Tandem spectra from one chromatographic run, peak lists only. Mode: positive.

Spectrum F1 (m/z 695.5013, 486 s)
678.419 10
678.062 8
677.356 11
677.132 22
676.458 7
676.156 23
675.419 17
675.134 9
666.025 6
665.000 15
660.208 8
659.202 7
658.120 6
653.077 7
652.211 9
651.165 30
650.325 6
636.078 6
568.204 7
511.122 10
510.190 39
509.217 100
465.215 8
413.126 7
412.211 30
395.110 5
366.184 7
341.102 6

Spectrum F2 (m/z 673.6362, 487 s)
657.375 41
656.972 8
656.164 33
655.220 37
654.143 45
647.419 10
645.020 8
643.909 8
643.183 12
642.011 13
641.126 8
638.199 9
631.515 8
631.294 56
629.290 17
628.186 12
627.251 10
613.339 13
603.312 9
585.294 18
543.056 9
521.187 47
520.199 100
497.185 18
375.053 20
373.151 10
323.136 10
302.139 48

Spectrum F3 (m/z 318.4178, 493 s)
313.210 2
301.257 8
300.301 17
299.142 15
289.050 3
281.082 3
273.209 5
272.211 4
271.210 5
262.204 2
257.127 7
256.236 100
253.028 3
231.058 4
200.099 2
191.131 2
181.065 2
161.196 3

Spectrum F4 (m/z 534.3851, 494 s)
518.305 33
518.022 37
517.117 100
516.061 72
515.538 18
515.136 92
505.393 15
504.365 43
504.074 15
503.063 28
501.076 16
499.112 23
491.231 15
490.171 14
488.187 14
487.247 21
484.996 27
474.096 17
469.287 16
457.202 19
443.076 20
407.236 16
397.274 16
396.307 56
381.098 15
370.239 14
369.103 23
353.025 26

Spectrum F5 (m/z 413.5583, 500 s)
397.017 67
396.221 17
395.278 19
395.026 21
394.232 12
384.087 6
377.234 12
376.202 12
375.270 9
369.072 7
368.926 11
368.227 14
367.142 8
352.188 6
341.035 11
315.217 8
312.975 5
308.206 6
286.297 5
275.046 5
269.102 6
238.085 5
235.159 8
232.191 20
231.176 100
213.191 7
160.087 15
150.084 5

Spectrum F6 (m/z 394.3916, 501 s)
392.225 18
378.946 15
377.142 30
376.280 17
376.104 33
375.152 100
367.211 19
365.679 13
365.011 32
359.195 42
358.212 27
357.145 72
347.197 17
336.972 15
335.105 15
333.139 21
325.803 13
321.137 16
309.116 13
303.056 19
268.147 26
253.022 14
237.117 13
211.083 13
199.115 20
159.047 13
145.086 19
131.063 14

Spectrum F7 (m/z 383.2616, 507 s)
365.003 5
356.013 18
355.019 100
353.979 7
352.975 3
341.036 4
339.951 11
338.070 10
337.031 35
322.980 6
309.023 2
151.026 16

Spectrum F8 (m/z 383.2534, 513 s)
366.043 6
364.947 8
356.070 29
355.024 100
353.982 9
353.015 4
340.931 4
339.999 10
338.044 9
337.035 32
326.085 4
323.957 3
323.004 7
294.960 4
293.085 2
150.931 5

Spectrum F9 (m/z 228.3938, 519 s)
210.022 10
209.122 72
208.061 9
194.053 11
193.155 17
192.066 15
191.133 100
183.036 71
181.140 29
176.991 17
172.178 8
170.022 11
168.175 21
167.067 81
156.978 18
154.081 12
153.128 14
149.180 13
145.038 19
138.897 14
137.147 12
135.026 23
123.053 14

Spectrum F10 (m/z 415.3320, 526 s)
398.160 7
397.146 19
295.041 32
279.067 6
277.036 14
258.976 5
251.081 2
247.036 5
199.154 3
151.052 3
134.167 3
133.056 18
127.038 8
120.099 11
119.072 100
117.087 3
115.060 3

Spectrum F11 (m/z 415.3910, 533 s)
399.028 3
398.139 13
397.127 33
396.284 6
395.228 9
393.116 2
382.101 3
369.013 3
340.999 2
295.992 4
295.036 41
279.112 5
278.015 4
277.025 14
259.076 4
258.875 2
258.209 3
251.248 4
246.974 7
151.057 3
144.866 3
134.096 3
133.078 14
126.996 5
120.149 11
119.121 100
115.064 2

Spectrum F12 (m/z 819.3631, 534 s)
438.152 21
437.162 100
404.982 12

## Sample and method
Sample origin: Fungi
Mass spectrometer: amaZon X
Preparation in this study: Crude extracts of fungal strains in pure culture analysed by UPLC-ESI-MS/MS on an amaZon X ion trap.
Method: UPLC-ESI-MS/MS, amaZon X
Setting: root endosphere isolate
Material: crude extract of pure fungal culture
Study: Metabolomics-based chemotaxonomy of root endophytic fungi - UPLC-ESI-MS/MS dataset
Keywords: Endophytes, Fungi
MassIVE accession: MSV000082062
